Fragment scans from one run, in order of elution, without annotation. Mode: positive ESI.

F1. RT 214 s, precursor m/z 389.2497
| m/z | rel. int. |
|---|---|
| 125.0582 | 56 |
| 185.0791 | 45 |
| 227.1280 | 82 |
| 238.0931 | 36 |
| 245.1354 | 46 |
| 260.2013 | 34 |
| 369.1323 | 44 |
| 373.1913 | 57 |
| 387.2254 | 39 |
| 389.2506 | 999 |

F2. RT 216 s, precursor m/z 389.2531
| m/z | rel. int. |
|---|---|
| 111.0418 | 40 |
| 121.0636 | 46 |
| 177.1283 | 39 |
| 181.0400 | 52 |
| 207.0637 | 55 |
| 217.0847 | 66 |
| 269.1284 | 45 |
| 300.1552 | 41 |
| 347.2145 | 53 |
| 389.2513 | 999 |

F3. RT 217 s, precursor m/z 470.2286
| m/z | rel. int. |
|---|---|
| 163.0729 | 92 |
| 213.1384 | 59 |
| 285.1160 | 91 |
| 311.0838 | 62 |
| 317.1545 | 73 |
| 345.1446 | 999 |
| 346.1518 | 285 |
| 467.2679 | 144 |
| 468.1585 | 68 |
| 470.2277 | 574 |

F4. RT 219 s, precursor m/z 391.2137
| m/z | rel. int. |
|---|---|
| 77.0385 | 366 |
| 148.1215 | 422 |
| 215.1026 | 366 |
| 233.0810 | 479 |
| 245.1364 | 398 |
| 251.1278 | 325 |
| 278.0769 | 301 |
| 321.2218 | 301 |
| 336.1686 | 317 |
| 389.2549 | 999 |

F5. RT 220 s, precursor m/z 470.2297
| m/z | rel. int. |
|---|---|
| 213.1004 | 53 |
| 327.1312 | 53 |
| 345.1443 | 999 |
| 346.1465 | 261 |
| 467.2657 | 61 |
| 470.2275 | 439 |

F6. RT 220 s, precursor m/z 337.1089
| m/z | rel. int. |
|---|---|
| 95.0520 | 6 |
| 104.1105 | 7 |
| 141.1249 | 7 |
| 165.1401 | 6 |
| 195.0696 | 7 |
| 199.0881 | 6 |
| 306.2024 | 10 |
| 335.1830 | 157 |
| 337.1045 | 999 |

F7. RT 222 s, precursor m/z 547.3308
| m/z | rel. int. |
|---|---|
| 233.0804 | 172 |
| 272.1543 | 377 |
| 297.1557 | 306 |
| 298.1704 | 761 |
| 299.1721 | 202 |
| 337.1034 | 999 |
| 338.1039 | 211 |
| 422.2447 | 288 |
| 545.3108 | 642 |
| 547.3289 | 939 |

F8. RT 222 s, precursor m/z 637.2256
| m/z | rel. int. |
|---|---|
| 180.1029 | 199 |
| 211.1360 | 206 |
| 279.1132 | 206 |
| 319.1660 | 236 |
| 344.1664 | 213 |
| 468.2523 | 999 |
| 593.3361 | 422 |
| 594.3425 | 240 |
| 635.3136 | 209 |
| 637.2167 | 324 |

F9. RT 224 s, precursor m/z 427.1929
| m/z | rel. int. |
|---|---|
| 123.0807 | 108 |
| 135.0458 | 85 |
| 180.1031 | 85 |
| 209.0792 | 91 |
| 293.1817 | 113 |
| 301.1850 | 113 |
| 334.0808 | 113 |
| 425.2140 | 330 |
| 425.2523 | 187 |
| 427.1898 | 999 |

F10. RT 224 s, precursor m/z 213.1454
| m/z | rel. int. |
|---|---|
| 105.0410 | 51 |
| 106.0323 | 62 |
| 131.0525 | 62 |
| 133.1024 | 55 |
| 136.1180 | 92 |
| 149.0621 | 303 |
| 151.0725 | 77 |
| 205.0353 | 75 |
| 209.0940 | 58 |
| 213.1449 | 999 |

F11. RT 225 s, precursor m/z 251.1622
| m/z | rel. int. |
|---|---|
| 117.0921 | 35 |
| 119.0224 | 37 |
| 143.0970 | 37 |
| 149.0126 | 36 |
| 157.1011 | 46 |
| 190.0831 | 49 |
| 191.0822 | 50 |
| 210.0228 | 44 |
| 243.0502 | 42 |
| 251.1636 | 999 |

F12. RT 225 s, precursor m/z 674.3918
| m/z | rel. int. |
|---|---|
| 257.1234 | 168 |
| 337.1043 | 246 |
| 365.1337 | 417 |
| 366.1396 | 109 |
| 407.2142 | 76 |
| 424.2218 | 174 |
| 549.3112 | 316 |
| 550.3195 | 80 |
| 671.3527 | 77 |
| 674.3899 | 999 |

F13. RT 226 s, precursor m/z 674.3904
| m/z | rel. int. |
|---|---|
| 257.1237 | 81 |
| 337.1029 | 253 |
| 343.1643 | 89 |
| 363.1724 | 92 |
| 365.1316 | 195 |
| 423.2139 | 75 |
| 424.2233 | 132 |
| 549.3071 | 166 |
| 550.3051 | 124 |
| 674.3947 | 999 |

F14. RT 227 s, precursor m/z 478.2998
| m/z | rel. int. |
|---|---|
| 380.3315 | 999 |
| 381.3354 | 258 |
| 398.3452 | 252 |
| 399.3444 | 107 |
| 478.3019 | 979 |

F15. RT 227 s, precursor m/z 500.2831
| m/z | rel. int. |
|---|---|
| 137.0664 | 70 |
| 139.1127 | 68 |
| 199.1025 | 63 |
| 233.0808 | 68 |
| 247.1074 | 78 |
| 261.1105 | 523 |
| 380.3304 | 514 |
| 381.3301 | 192 |
| 497.2129 | 66 |
| 500.2804 | 999 |

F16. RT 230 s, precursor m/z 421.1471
| m/z | rel. int. |
|---|---|
| 127.0738 | 18 |
| 209.0770 | 18 |
| 295.1367 | 17 |
| 333.0970 | 20 |
| 367.2662 | 22 |
| 401.3048 | 18 |
| 403.1065 | 15 |
| 419.1976 | 21 |
| 419.2400 | 132 |
| 421.1464 | 999 |

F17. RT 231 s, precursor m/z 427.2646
| m/z | rel. int. |
|---|---|
| 123.0802 | 71 |
| 133.1010 | 80 |
| 168.1010 | 63 |
| 173.1369 | 68 |
| 349.0120 | 75 |
| 409.2822 | 71 |
| 420.2336 | 75 |
| 425.1436 | 61 |
| 425.2455 | 172 |
| 427.2657 | 999 |

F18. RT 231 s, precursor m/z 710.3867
| m/z | rel. int. |
|---|---|
| 180.0992 | 98 |
| 365.1408 | 142 |
| 398.1820 | 90 |
| 458.2068 | 100 |
| 459.2122 | 162 |
| 460.2200 | 274 |
| 585.3047 | 173 |
| 586.3076 | 128 |
| 708.3777 | 241 |
| 710.3936 | 999 |

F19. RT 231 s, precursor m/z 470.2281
| m/z | rel. int. |
|---|---|
| 126.0898 | 72 |
| 134.0609 | 70 |
| 233.0857 | 145 |
| 261.1134 | 171 |
| 273.1591 | 95 |
| 301.1559 | 999 |
| 302.1600 | 167 |
| 433.2620 | 70 |
| 467.2343 | 105 |
| 470.2348 | 361 |

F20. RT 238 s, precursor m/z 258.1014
| m/z | rel. int. |
|---|---|
| 105.0341 | 214 |
| 117.0922 | 125 |
| 163.0777 | 251 |
| 164.0755 | 170 |
| 178.9995 | 251 |
| 197.0116 | 389 |
| 197.0847 | 191 |
| 206.0898 | 247 |
| 215.0226 | 644 |
| 258.1017 | 999 |

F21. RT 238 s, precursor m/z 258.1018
| m/z | rel. int. |
|---|---|
| 105.0329 | 273 |
| 160.9893 | 190 |
| 163.0761 | 385 |
| 164.0769 | 223 |
| 179.0022 | 388 |
| 197.0107 | 622 |
| 197.0848 | 196 |
| 206.0894 | 120 |
| 215.0223 | 999 |
| 258.1026 | 799 |

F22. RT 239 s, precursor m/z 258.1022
| m/z | rel. int. |
|---|---|
| 105.0326 | 283 |
| 106.0364 | 445 |
| 121.0662 | 497 |
| 149.0599 | 358 |
| 163.0754 | 514 |
| 164.0788 | 583 |
| 197.0127 | 595 |
| 209.0686 | 370 |
| 215.0121 | 347 |
| 258.1037 | 999 |

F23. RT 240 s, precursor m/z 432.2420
| m/z | rel. int. |
|---|---|
| 146.0247 | 541 |
| 189.1130 | 173 |
| 201.0936 | 198 |
| 227.1289 | 216 |
| 293.2083 | 208 |
| 314.1419 | 183 |
| 413.2161 | 178 |
| 414.2334 | 928 |
| 415.2328 | 270 |
| 432.2382 | 999 |

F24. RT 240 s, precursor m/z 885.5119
| m/z | rel. int. |
|---|---|
| 343.1651 | 298 |
| 466.2233 | 47 |
| 510.2574 | 88 |
| 511.2544 | 49 |
| 635.3461 | 192 |
| 636.3522 | 95 |
| 760.4275 | 250 |
| 761.4219 | 126 |
| 883.4943 | 164 |
| 885.5146 | 999 |

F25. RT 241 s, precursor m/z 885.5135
| m/z | rel. int. |
|---|---|
| 343.1671 | 248 |
| 344.1683 | 49 |
| 468.2465 | 44 |
| 510.2603 | 112 |
| 635.3445 | 280 |
| 636.3508 | 115 |
| 760.4287 | 220 |
| 761.4344 | 221 |
| 883.4833 | 84 |
| 885.5115 | 999 |

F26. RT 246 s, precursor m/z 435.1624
| m/z | rel. int. |
|---|---|
| 95.0866 | 34 |
| 336.1829 | 22 |
| 363.2751 | 27 |
| 415.3222 | 42 |
| 416.3356 | 33 |
| 432.3406 | 25 |
| 433.2279 | 70 |
| 433.2699 | 33 |
| 433.3267 | 23 |
| 435.1652 | 999 |

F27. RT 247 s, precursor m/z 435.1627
| m/z | rel. int. |
|---|---|
| 125.0962 | 180 |
| 227.1273 | 351 |
| 235.1303 | 227 |
| 245.1397 | 685 |
| 365.2930 | 164 |
| 377.1611 | 360 |
| 401.3047 | 178 |
| 415.2286 | 327 |
| 433.2198 | 162 |
| 435.1661 | 999 |

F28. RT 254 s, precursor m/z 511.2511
| m/z | rel. int. |
|---|---|
| 143.1037 | 89 |
| 163.0800 | 97 |
| 221.1274 | 71 |
| 267.1197 | 95 |
| 323.1419 | 82 |
| 365.1281 | 75 |
| 493.2621 | 84 |
| 509.2328 | 136 |
| 509.2673 | 225 |
| 511.2532 | 999 |

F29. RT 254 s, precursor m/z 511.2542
| m/z | rel. int. |
|---|---|
| 99.0439 | 109 |
| 127.0759 | 198 |
| 247.1706 | 118 |
| 267.1150 | 128 |
| 335.1830 | 137 |
| 388.0901 | 134 |
| 479.3149 | 137 |
| 509.2621 | 121 |
| 509.3253 | 246 |
| 511.2567 | 999 |

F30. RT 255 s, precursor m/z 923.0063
| m/z | rel. int. |
|---|---|
| 247.9307 | 147 |
| 250.9104 | 68 |
| 319.9363 | 95 |
| 321.9296 | 135 |
| 453.9532 | 106 |
| 565.9662 | 231 |
| 677.9768 | 483 |
| 789.9902 | 579 |
| 790.9866 | 96 |
| 923.0121 | 999 |

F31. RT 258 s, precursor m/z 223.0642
| m/z | rel. int. |
|---|---|
| 113.9648 | 259 |
| 123.0811 | 285 |
| 135.0858 | 294 |
| 162.0885 | 268 |
| 193.0058 | 268 |
| 202.0790 | 339 |
| 209.0132 | 473 |
| 210.0156 | 285 |
| 221.0675 | 285 |
| 223.0656 | 999 |

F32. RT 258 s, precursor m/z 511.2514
| m/z | rel. int. |
|---|---|
| 180.1032 | 146 |
| 184.0756 | 143 |
| 210.1013 | 130 |
| 273.1348 | 146 |
| 319.1703 | 137 |
| 457.3432 | 150 |
| 493.2972 | 150 |
| 509.1951 | 143 |
| 509.2749 | 296 |
| 511.2499 | 999 |

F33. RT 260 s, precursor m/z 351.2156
| m/z | rel. int. |
|---|---|
| 113.0716 | 56 |
| 122.1011 | 55 |
| 127.0746 | 55 |
| 163.0763 | 68 |
| 167.1134 | 63 |
| 210.1017 | 58 |
| 287.1073 | 56 |
| 303.7784 | 75 |
| 349.1733 | 130 |
| 351.2131 | 999 |

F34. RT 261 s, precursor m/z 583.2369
| m/z | rel. int. |
|---|---|
| 125.1010 | 149 |
| 131.0863 | 158 |
| 149.0560 | 155 |
| 201.1254 | 198 |
| 267.1585 | 140 |
| 365.1544 | 165 |
| 523.2219 | 207 |
| 580.3391 | 155 |
| 581.3585 | 299 |
| 583.2292 | 999 |

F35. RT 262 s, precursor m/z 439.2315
| m/z | rel. int. |
|---|---|
| 83.0735 | 96 |
| 123.0472 | 83 |
| 133.1078 | 113 |
| 202.1324 | 92 |
| 225.1319 | 83 |
| 233.0797 | 83 |
| 335.1825 | 105 |
| 399.0157 | 117 |
| 437.1922 | 175 |
| 439.2293 | 999 |

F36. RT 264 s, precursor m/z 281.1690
| m/z | rel. int. |
|---|---|
| 107.0520 | 58 |
| 169.1214 | 54 |
| 221.1379 | 58 |
| 252.1281 | 54 |
| 257.0655 | 51 |
| 257.1563 | 52 |
| 261.7819 | 52 |
| 269.1636 | 56 |
| 279.2357 | 105 |
| 281.1726 | 999 |

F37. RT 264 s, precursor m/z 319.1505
| m/z | rel. int. |
|---|---|
| 93.0691 | 88 |
| 95.0878 | 102 |
| 149.0572 | 109 |
| 154.9977 | 56 |
| 184.1355 | 58 |
| 194.0795 | 69 |
| 197.0142 | 62 |
| 203.1766 | 115 |
| 317.2102 | 76 |
| 319.1535 | 999 |

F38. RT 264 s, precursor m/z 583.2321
| m/z | rel. int. |
|---|---|
| 197.1295 | 227 |
| 267.1521 | 199 |
| 403.1783 | 172 |
| 463.1934 | 285 |
| 469.2507 | 168 |
| 523.2144 | 288 |
| 565.3473 | 168 |
| 581.2996 | 374 |
| 581.3663 | 292 |
| 583.2363 | 999 |

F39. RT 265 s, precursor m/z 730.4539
| m/z | rel. int. |
|---|---|
| 313.1935 | 136 |
| 325.1461 | 54 |
| 351.1830 | 58 |
| 422.2062 | 55 |
| 479.2795 | 69 |
| 480.2902 | 75 |
| 481.2941 | 78 |
| 605.3658 | 244 |
| 606.3757 | 64 |
| 730.4545 | 999 |

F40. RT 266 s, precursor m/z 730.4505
| m/z | rel. int. |
|---|---|
| 327.1190 | 102 |
| 401.7993 | 104 |
| 421.2340 | 107 |
| 479.2742 | 121 |
| 480.2868 | 199 |
| 500.2584 | 109 |
| 605.3697 | 264 |
| 606.3746 | 124 |
| 652.2364 | 131 |
| 730.4538 | 999 |

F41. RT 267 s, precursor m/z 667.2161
| m/z | rel. int. |
|---|---|
| 337.1056 | 492 |
| 337.1964 | 63 |
| 338.1076 | 84 |
| 353.0996 | 999 |
| 354.1022 | 164 |

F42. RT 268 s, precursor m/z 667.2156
| m/z | rel. int. |
|---|---|
| 337.1044 | 387 |
| 338.1100 | 117 |
| 353.0997 | 999 |
| 354.1002 | 172 |

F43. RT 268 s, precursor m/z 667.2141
| m/z | rel. int. |
|---|---|
| 240.1238 | 49 |
| 337.1066 | 641 |
| 337.2021 | 64 |
| 338.1073 | 98 |
| 351.2120 | 50 |
| 353.0992 | 999 |
| 353.2254 | 89 |
| 354.1045 | 143 |
| 664.3489 | 44 |
| 665.3550 | 96 |

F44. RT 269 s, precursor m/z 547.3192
| m/z | rel. int. |
|---|---|
| 233.0800 | 268 |
| 337.1037 | 999 |
| 338.1008 | 135 |
| 359.1732 | 171 |
| 397.2157 | 142 |
| 415.2247 | 246 |
| 422.2462 | 668 |
| 529.2890 | 130 |
| 545.3080 | 311 |
| 547.3250 | 939 |

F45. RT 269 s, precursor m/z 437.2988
| m/z | rel. int. |
|---|---|
| 105.0700 | 151 |
| 204.1752 | 373 |
| 258.1168 | 133 |
| 267.1559 | 127 |
| 267.2078 | 388 |
| 307.1552 | 127 |
| 339.2280 | 190 |
| 435.2341 | 210 |
| 435.2740 | 999 |
| 437.2987 | 966 |

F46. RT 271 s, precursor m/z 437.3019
| m/z | rel. int. |
|---|---|
| 144.0804 | 517 |
| 145.0838 | 156 |
| 259.1746 | 111 |
| 267.1617 | 131 |
| 283.0724 | 101 |
| 385.3013 | 99 |
| 415.2845 | 101 |
| 417.2604 | 126 |
| 435.1999 | 228 |
| 435.2711 | 999 |

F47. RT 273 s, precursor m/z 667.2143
| m/z | rel. int. |
|---|---|
| 169.1082 | 73 |
| 335.1811 | 97 |
| 335.2196 | 116 |
| 337.1057 | 999 |
| 338.1081 | 263 |
| 351.1737 | 59 |
| 353.0993 | 904 |
| 353.2129 | 70 |
| 353.2740 | 43 |
| 354.1019 | 213 |

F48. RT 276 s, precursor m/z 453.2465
| m/z | rel. int. |
|---|---|
| 147.1174 | 45 |
| 215.1296 | 44 |
| 219.1860 | 47 |
| 399.3346 | 46 |
| 414.3039 | 64 |
| 415.3073 | 116 |
| 417.3318 | 42 |
| 451.2168 | 53 |
| 451.2634 | 59 |
| 453.2473 | 999 |

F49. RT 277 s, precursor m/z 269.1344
| m/z | rel. int. |
|---|---|
| 86.0607 | 90 |
| 219.1760 | 107 |
| 229.2407 | 75 |
| 250.1273 | 78 |
| 251.2036 | 104 |
| 252.2009 | 87 |
| 257.0949 | 129 |
| 258.0879 | 90 |
| 267.1621 | 112 |
| 269.1372 | 999 |

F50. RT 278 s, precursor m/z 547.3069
| m/z | rel. int. |
|---|---|
| 233.0800 | 155 |
| 337.1050 | 999 |
| 338.1122 | 198 |
| 341.1915 | 82 |
| 387.2324 | 107 |
| 428.2502 | 81 |
| 511.2896 | 81 |
| 529.3055 | 207 |
| 532.3027 | 114 |
| 545.3083 | 126 |

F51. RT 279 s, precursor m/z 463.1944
| m/z | rel. int. |
|---|---|
| 99.0814 | 91 |
| 149.0620 | 114 |
| 171.1100 | 95 |
| 215.0143 | 118 |
| 263.0824 | 87 |
| 335.2246 | 87 |
| 347.1170 | 114 |
| 461.2669 | 99 |
| 461.3122 | 95 |
| 463.1916 | 999 |

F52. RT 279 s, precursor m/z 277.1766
| m/z | rel. int. |
|---|---|
| 109.1007 | 77 |
| 180.0766 | 71 |
| 187.1194 | 69 |
| 204.1074 | 88 |
| 233.1311 | 108 |
| 241.1886 | 118 |
| 242.1315 | 88 |
| 254.1430 | 76 |
| 275.2701 | 81 |
| 277.1796 | 999 |

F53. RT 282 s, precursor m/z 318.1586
| m/z | rel. int. |
|---|---|
| 83.0856 | 137 |
| 105.0373 | 131 |
| 149.0591 | 999 |
| 150.0638 | 937 |
| 151.0697 | 149 |
| 180.1017 | 230 |
| 241.1884 | 100 |
| 252.1795 | 115 |
| 255.2411 | 103 |
| 275.0654 | 134 |

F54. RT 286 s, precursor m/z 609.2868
| m/z | rel. int. |
|---|---|
| 227.1294 | 52 |
| 337.1034 | 101 |
| 365.1348 | 87 |
| 380.7829 | 49 |
| 423.1953 | 58 |
| 425.3883 | 43 |
| 585.5444 | 43 |
| 606.3942 | 61 |
| 607.3397 | 136 |
| 609.2901 | 999 |

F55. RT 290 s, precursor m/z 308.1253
| m/z | rel. int. |
|---|---|
| 109.1018 | 121 |
| 111.0778 | 69 |
| 118.0267 | 73 |
| 153.0977 | 82 |
| 203.0636 | 71 |
| 221.1495 | 84 |
| 227.0620 | 71 |
| 261.1892 | 73 |
| 263.0756 | 84 |
| 308.1275 | 999 |

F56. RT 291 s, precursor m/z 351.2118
| m/z | rel. int. |
|---|---|
| 109.0711 | 103 |
| 151.1050 | 78 |
| 157.0884 | 118 |
| 170.0955 | 76 |
| 185.0466 | 78 |
| 209.1181 | 88 |
| 289.2183 | 103 |
| 335.2855 | 76 |
| 349.2005 | 122 |
| 351.2138 | 999 |

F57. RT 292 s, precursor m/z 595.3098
| m/z | rel. int. |
|---|---|
| 209.0779 | 149 |
| 279.1558 | 163 |
| 307.0902 | 153 |
| 308.1329 | 132 |
| 337.0966 | 146 |
| 407.1984 | 79 |
| 592.4148 | 202 |
| 593.2692 | 101 |
| 593.3361 | 121 |
| 595.3094 | 999 |

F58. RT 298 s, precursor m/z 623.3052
| m/z | rel. int. |
|---|---|
| 233.0794 | 55 |
| 291.1451 | 32 |
| 337.1061 | 73 |
| 413.2607 | 31 |
| 435.1984 | 49 |
| 436.2084 | 35 |
| 437.2190 | 62 |
| 621.3162 | 56 |
| 621.4257 | 101 |
| 623.3044 | 999 |

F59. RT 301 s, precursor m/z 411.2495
| m/z | rel. int. |
|---|---|
| 99.0469 | 35 |
| 145.0139 | 31 |
| 251.2916 | 31 |
| 296.1939 | 35 |
| 303.1311 | 30 |
| 374.2763 | 58 |
| 391.3409 | 33 |
| 409.2427 | 48 |
| 409.3120 | 30 |
| 411.2543 | 999 |

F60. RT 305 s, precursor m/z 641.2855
| m/z | rel. int. |
|---|---|
| 227.1276 | 314 |
| 245.0691 | 110 |
| 263.0816 | 155 |
| 285.0998 | 106 |
| 324.1442 | 181 |
| 337.1031 | 353 |
| 453.1803 | 176 |
| 471.1904 | 180 |
| 639.3323 | 104 |
| 641.2781 | 999 |

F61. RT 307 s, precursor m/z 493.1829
| m/z | rel. int. |
|---|---|
| 149.0980 | 85 |
| 189.1163 | 76 |
| 193.1194 | 69 |
| 248.1352 | 64 |
| 287.2196 | 69 |
| 334.6630 | 64 |
| 371.2235 | 84 |
| 490.2809 | 93 |
| 491.2946 | 142 |
| 493.1863 | 999 |

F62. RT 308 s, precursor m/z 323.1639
| m/z | rel. int. |
|---|---|
| 133.0653 | 174 |
| 151.0744 | 224 |
| 161.0598 | 274 |
| 176.0818 | 359 |
| 177.0902 | 97 |
| 185.0945 | 145 |
| 259.1748 | 167 |
| 305.1671 | 126 |
| 321.2038 | 220 |
| 323.1672 | 999 |

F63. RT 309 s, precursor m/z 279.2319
| m/z | rel. int. |
|---|---|
| 81.0660 | 171 |
| 95.0839 | 150 |
| 123.1187 | 165 |
| 127.1095 | 412 |
| 135.1176 | 192 |
| 177.1251 | 171 |
| 195.1361 | 153 |
| 209.1512 | 171 |
| 245.1889 | 147 |
| 279.2345 | 999 |

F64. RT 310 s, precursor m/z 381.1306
| m/z | rel. int. |
|---|---|
| 81.0724 | 54 |
| 95.0823 | 57 |
| 135.0822 | 47 |
| 163.1456 | 50 |
| 225.1377 | 47 |
| 243.1252 | 42 |
| 353.2006 | 42 |
| 371.2392 | 52 |
| 379.2050 | 66 |
| 381.1307 | 999 |

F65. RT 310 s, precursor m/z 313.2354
| m/z | rel. int. |
|---|---|
| 95.0867 | 53 |
| 105.0344 | 62 |
| 149.0591 | 999 |
| 150.0650 | 60 |
| 173.1186 | 49 |
| 277.2166 | 136 |
| 279.2296 | 51 |
| 280.2357 | 48 |
| 295.2258 | 332 |
| 296.2316 | 177 |

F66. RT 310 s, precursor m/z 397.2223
| m/z | rel. int. |
|---|---|
| 158.1200 | 78 |
| 173.1290 | 95 |
| 181.1232 | 80 |
| 191.0921 | 113 |
| 201.1601 | 80 |
| 311.0533 | 73 |
| 335.1883 | 95 |
| 359.4270 | 84 |
| 371.2135 | 113 |
| 397.2218 | 999 |

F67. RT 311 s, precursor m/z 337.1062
| m/z | rel. int. |
|---|---|
| 95.0505 | 7 |
| 151.1126 | 13 |
| 180.2136 | 6 |
| 256.9868 | 7 |
| 276.1053 | 6 |
| 296.2579 | 5 |
| 317.6856 | 5 |
| 335.1253 | 14 |
| 335.2170 | 114 |
| 337.1050 | 999 |

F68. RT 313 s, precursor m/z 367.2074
| m/z | rel. int. |
|---|---|
| 191.1477 | 60 |
| 249.1452 | 46 |
| 250.1452 | 42 |
| 311.1318 | 43 |
| 349.2504 | 56 |
| 365.1360 | 999 |
| 365.2201 | 77 |
| 367.2083 | 341 |

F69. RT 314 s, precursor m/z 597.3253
| m/z | rel. int. |
|---|---|
| 189.1169 | 120 |
| 237.1539 | 79 |
| 281.1723 | 87 |
| 337.1150 | 91 |
| 397.2312 | 93 |
| 461.2973 | 102 |
| 579.2846 | 75 |
| 594.3278 | 85 |
| 595.3121 | 843 |
| 597.3243 | 999 |

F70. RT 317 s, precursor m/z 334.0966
| m/z | rel. int. |
|---|---|
| 105.0333 | 92 |
| 149.0596 | 999 |
| 150.0625 | 134 |
| 334.0973 | 165 |

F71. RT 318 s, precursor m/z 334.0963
| m/z | rel. int. |
|---|---|
| 105.0334 | 100 |
| 149.0596 | 999 |
| 150.0630 | 138 |
| 334.0966 | 222 |

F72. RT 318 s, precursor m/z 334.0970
| m/z | rel. int. |
|---|---|
| 105.0329 | 107 |
| 149.0594 | 999 |
| 150.0631 | 143 |
| 334.0973 | 240 |

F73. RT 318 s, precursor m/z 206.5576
| m/z | rel. int. |
|---|---|
| 95.0488 | 98 |
| 103.9784 | 61 |
| 105.0336 | 999 |
| 106.0369 | 54 |
| 165.1144 | 142 |
| 179.0017 | 221 |
| 195.0473 | 285 |
| 196.0568 | 48 |
| 197.0100 | 142 |
| 204.0551 | 128 |

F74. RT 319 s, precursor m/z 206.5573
| m/z | rel. int. |
|---|---|
| 105.0347 | 999 |
| 106.0349 | 171 |
| 124.0872 | 132 |
| 148.0900 | 86 |
| 160.9946 | 89 |
| 165.1164 | 171 |
| 179.0006 | 180 |
| 195.0516 | 182 |
| 197.0141 | 255 |
| 204.0578 | 220 |

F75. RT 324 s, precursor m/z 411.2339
| m/z | rel. int. |
|---|---|
| 119.0839 | 41 |
| 149.0604 | 182 |
| 205.2007 | 31 |
| 259.0675 | 30 |
| 318.6826 | 26 |
| 331.2630 | 26 |
| 351.1615 | 27 |
| 395.1182 | 26 |
| 409.3436 | 40 |
| 411.2337 | 999 |

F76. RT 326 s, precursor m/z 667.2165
| m/z | rel. int. |
|---|---|
| 233.0785 | 62 |
| 337.1047 | 999 |
| 337.2336 | 180 |
| 338.1073 | 207 |
| 339.2500 | 41 |
| 353.1014 | 89 |

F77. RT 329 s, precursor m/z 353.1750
| m/z | rel. int. |
|---|---|
| 81.0716 | 91 |
| 105.0332 | 84 |
| 129.0047 | 75 |
| 186.1463 | 85 |
| 233.0816 | 280 |
| 307.1667 | 175 |
| 346.1407 | 77 |
| 351.2094 | 162 |
| 351.3018 | 71 |
| 353.1713 | 999 |

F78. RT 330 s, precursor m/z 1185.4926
| m/z | rel. int. |
|---|---|
| 365.1836 | 64 |
| 765.3378 | 60 |
| 813.8392 | 59 |
| 825.3670 | 127 |
| 1065.4462 | 120 |
| 1066.4471 | 98 |
| 1125.4719 | 98 |
| 1125.5104 | 80 |
| 1126.4613 | 83 |
| 1185.5007 | 999 |

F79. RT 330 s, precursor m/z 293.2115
| m/z | rel. int. |
|---|---|
| 95.0830 | 56 |
| 99.0807 | 96 |
| 125.1447 | 93 |
| 151.0898 | 78 |
| 151.1127 | 406 |
| 166.1726 | 56 |
| 177.1298 | 55 |
| 270.1767 | 63 |
| 275.2067 | 93 |
| 293.2123 | 999 |

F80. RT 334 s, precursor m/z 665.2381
| m/z | rel. int. |
|---|---|
| 337.1042 | 521 |
| 338.1089 | 115 |
| 339.1165 | 41 |
| 351.1211 | 999 |
| 352.1222 | 194 |
| 353.1236 | 40 |

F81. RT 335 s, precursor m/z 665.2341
| m/z | rel. int. |
|---|---|
| 337.1037 | 731 |
| 337.2348 | 49 |
| 338.1102 | 94 |
| 351.1203 | 999 |
| 351.1767 | 46 |
| 352.1266 | 123 |
| 662.3895 | 42 |
| 663.4139 | 42 |

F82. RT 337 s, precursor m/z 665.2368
| m/z | rel. int. |
|---|---|
| 337.1029 | 933 |
| 338.1120 | 165 |
| 351.1204 | 999 |
| 352.1266 | 216 |
| 662.3860 | 40 |
| 663.4225 | 49 |

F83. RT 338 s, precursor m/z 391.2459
| m/z | rel. int. |
|---|---|
| 97.1031 | 60 |
| 123.1168 | 60 |
| 133.0819 | 51 |
| 153.0531 | 62 |
| 181.1235 | 64 |
| 255.0894 | 47 |
| 263.0827 | 47 |
| 329.1966 | 47 |
| 389.2349 | 82 |
| 391.2460 | 999 |

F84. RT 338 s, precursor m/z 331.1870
| m/z | rel. int. |
|---|---|
| 149.0593 | 999 |
| 150.0639 | 104 |
| 331.1906 | 569 |

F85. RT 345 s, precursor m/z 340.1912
| m/z | rel. int. |
|---|---|
| 105.0337 | 52 |
| 112.0761 | 181 |
| 131.0492 | 193 |
| 138.0913 | 110 |
| 161.0566 | 138 |
| 163.0752 | 203 |
| 178.1183 | 51 |
| 179.1288 | 336 |
| 338.1068 | 999 |
| 340.1936 | 593 |

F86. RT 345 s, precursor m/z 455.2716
| m/z | rel. int. |
|---|---|
| 98.9824 | 182 |
| 155.0093 | 999 |
| 173.0209 | 313 |
| 229.0469 | 587 |
| 239.2367 | 101 |
| 313.2749 | 564 |
| 314.2711 | 137 |
| 381.2438 | 212 |
| 453.2985 | 96 |
| 455.2773 | 467 |

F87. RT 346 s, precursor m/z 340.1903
| m/z | rel. int. |
|---|---|
| 105.0320 | 77 |
| 112.0752 | 59 |
| 131.0451 | 88 |
| 163.0748 | 134 |
| 164.1040 | 86 |
| 179.1269 | 127 |
| 338.1076 | 999 |
| 340.1914 | 336 |

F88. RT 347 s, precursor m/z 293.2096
| m/z | rel. int. |
|---|---|
| 109.0690 | 66 |
| 171.0408 | 56 |
| 175.9213 | 74 |
| 187.1013 | 78 |
| 233.0857 | 56 |
| 233.2172 | 62 |
| 264.1171 | 54 |
| 275.1946 | 54 |
| 277.2169 | 102 |
| 293.2060 | 999 |

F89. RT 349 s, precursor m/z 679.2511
| m/z | rel. int. |
|---|---|
| 337.1046 | 999 |
| 338.1078 | 188 |
| 365.1361 | 631 |
| 366.1390 | 153 |

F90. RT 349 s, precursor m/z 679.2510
| m/z | rel. int. |
|---|---|
| 337.1046 | 999 |
| 338.1082 | 159 |
| 365.1358 | 621 |
| 366.1391 | 112 |

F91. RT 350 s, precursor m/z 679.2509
| m/z | rel. int. |
|---|---|
| 337.1044 | 999 |
| 338.1069 | 194 |
| 365.1354 | 626 |
| 366.1387 | 151 |

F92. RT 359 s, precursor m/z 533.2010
| m/z | rel. int. |
|---|---|
| 105.0333 | 138 |
| 149.0594 | 122 |
| 163.0755 | 326 |
| 164.0781 | 44 |
| 301.1144 | 56 |
| 362.1272 | 999 |
| 363.1305 | 138 |
| 399.1111 | 73 |
| 503.1369 | 140 |
| 504.1427 | 54 |

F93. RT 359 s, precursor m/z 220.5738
| m/z | rel. int. |
|---|---|
| 105.0329 | 999 |
| 131.0052 | 72 |
| 160.9889 | 180 |
| 163.0779 | 110 |
| 178.9979 | 116 |
| 197.0125 | 106 |
| 209.0671 | 130 |
| 215.0259 | 433 |
| 216.2291 | 74 |
| 218.0693 | 148 |

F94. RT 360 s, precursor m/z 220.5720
| m/z | rel. int. |
|---|---|
| 77.0376 | 206 |
| 105.0329 | 920 |
| 160.9870 | 272 |
| 163.0740 | 544 |
| 179.0044 | 422 |
| 197.0132 | 410 |
| 209.0646 | 491 |
| 215.0233 | 999 |
| 216.0292 | 157 |
| 218.0690 | 236 |

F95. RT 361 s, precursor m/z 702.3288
| m/z | rel. int. |
|---|---|
| 163.0752 | 364 |
| 343.1535 | 104 |
| 365.1361 | 999 |

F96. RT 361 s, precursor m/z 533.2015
| m/z | rel. int. |
|---|---|
| 105.0331 | 143 |
| 163.0750 | 189 |
| 197.0119 | 71 |
| 215.0210 | 48 |
| 362.1280 | 999 |
| 363.1319 | 112 |
| 399.1110 | 93 |
| 503.1382 | 139 |
| 504.1440 | 50 |
| 521.1483 | 45 |

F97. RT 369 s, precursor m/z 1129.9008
| m/z | rel. int. |
|---|---|
| 195.1381 | 50 |
| 249.1855 | 41 |
| 323.2727 | 52 |
| 341.2842 | 122 |
| 359.2946 | 999 |
| 360.2977 | 240 |
| 735.5906 | 68 |
| 753.6036 | 278 |
| 754.6062 | 160 |
| 755.6093 | 45 |

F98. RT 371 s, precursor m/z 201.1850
| m/z | rel. int. |
|---|---|
| 81.0714 | 114 |
| 83.0462 | 69 |
| 89.0584 | 161 |
| 95.0786 | 71 |
| 103.0734 | 136 |
| 115.9994 | 65 |
| 145.1237 | 74 |
| 149.1153 | 69 |
| 184.1772 | 80 |
| 201.1861 | 999 |

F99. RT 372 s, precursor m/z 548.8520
| m/z | rel. int. |
|---|---|
| 85.1007 | 286 |
| 89.0604 | 999 |
| 121.0671 | 383 |
| 133.0874 | 507 |
| 177.1122 | 500 |
| 257.1638 | 676 |
| 477.2705 | 515 |
| 540.3441 | 761 |
| 540.8350 | 462 |
| 548.8497 | 993 |

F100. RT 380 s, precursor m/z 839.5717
| m/z | rel. int. |
|---|---|
| 89.0589 | 17 |
| 90.0609 | 11 |
| 142.9420 | 13 |
| 177.1104 | 22 |
| 455.2143 | 16 |
| 737.4527 | 12 |
| 835.6229 | 46 |
| 836.6272 | 30 |
| 837.5519 | 62 |
| 839.5735 | 999 |

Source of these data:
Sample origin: Homo sapiens
Mass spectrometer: maXis
Material: feces
Study: Danone fermentation study
Repository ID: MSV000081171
